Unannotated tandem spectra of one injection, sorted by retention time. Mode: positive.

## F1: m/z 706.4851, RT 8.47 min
strong (>30%): 706.485
medium (5-30%): 687.474 687.136 686.803 664.458 663.456 608.392 607.391 552.334 551.326 495.263
weak (<5%): 688.141 687.801 496.264

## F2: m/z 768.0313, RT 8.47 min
strong (>30%): 768.032 686.442 685.438
medium (5-30%): 764.775 764.526 764.274 753.770 753.521 753.269 753.018 687.445 102.091
weak (<5%): 765.028 706.486

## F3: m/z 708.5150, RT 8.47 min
strong (>30%): 706.819 706.484 706.149
medium (5-30%): 705.813 705.481 687.806 687.471 687.137 686.803 663.453 608.395 607.392 551.327 495.261

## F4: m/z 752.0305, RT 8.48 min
strong (>30%): 686.441 685.438
medium (5-30%): 750.516 750.174 706.820 706.149 687.448 687.143 88.074
weak (<5%): 749.512 706.482 554.371

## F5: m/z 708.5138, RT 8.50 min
strong (>30%): 706.819 706.485 706.150
medium (5-30%): 705.813 705.478 687.471 687.137 686.803 607.391 551.326 495.260
weak (<5%): 663.454 552.328

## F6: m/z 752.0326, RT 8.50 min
strong (>30%): 686.443 685.438
medium (5-30%): 750.512 750.178 725.834 706.482 706.150 687.453 612.409 583.392 554.368 438.283 409.260 88.072

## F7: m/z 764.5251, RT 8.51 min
strong (>30%): 706.487 686.441 685.438
medium (5-30%): 764.526 753.517 753.269 753.018 707.153 706.815 706.151 687.454 687.139 102.092
weak (<5%): 753.767

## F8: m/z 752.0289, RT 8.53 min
strong (>30%): 686.440 685.436
medium (5-30%): 750.511 750.181 749.505 726.165 725.828 725.494 706.479 706.149 687.451 612.411 525.346 88.073

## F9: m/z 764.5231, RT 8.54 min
strong (>30%): 764.525 706.484 706.151 686.440 685.437
medium (5-30%): 753.519 753.270 753.016 707.486 707.149 706.819 705.814 687.448 102.092

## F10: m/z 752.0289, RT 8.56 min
strong (>30%): 725.828 686.442 685.437
medium (5-30%): 750.503 750.176 749.508 732.739 726.500 726.166 725.498 706.481 706.149 554.368 496.327

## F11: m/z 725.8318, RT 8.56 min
strong (>30%): 686.441 685.437
medium (5-30%): 725.832 687.443

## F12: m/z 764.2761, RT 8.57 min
strong (>30%): 764.273 706.817 706.485 706.150 686.441 685.436
medium (5-30%): 760.520 753.515 753.273 753.020 743.744 707.154 554.372 102.091

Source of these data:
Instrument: impact HD
Sample: run type: medium control; medium: Nutrient Broth; material: bacterial culture extract; time: 96 h
Data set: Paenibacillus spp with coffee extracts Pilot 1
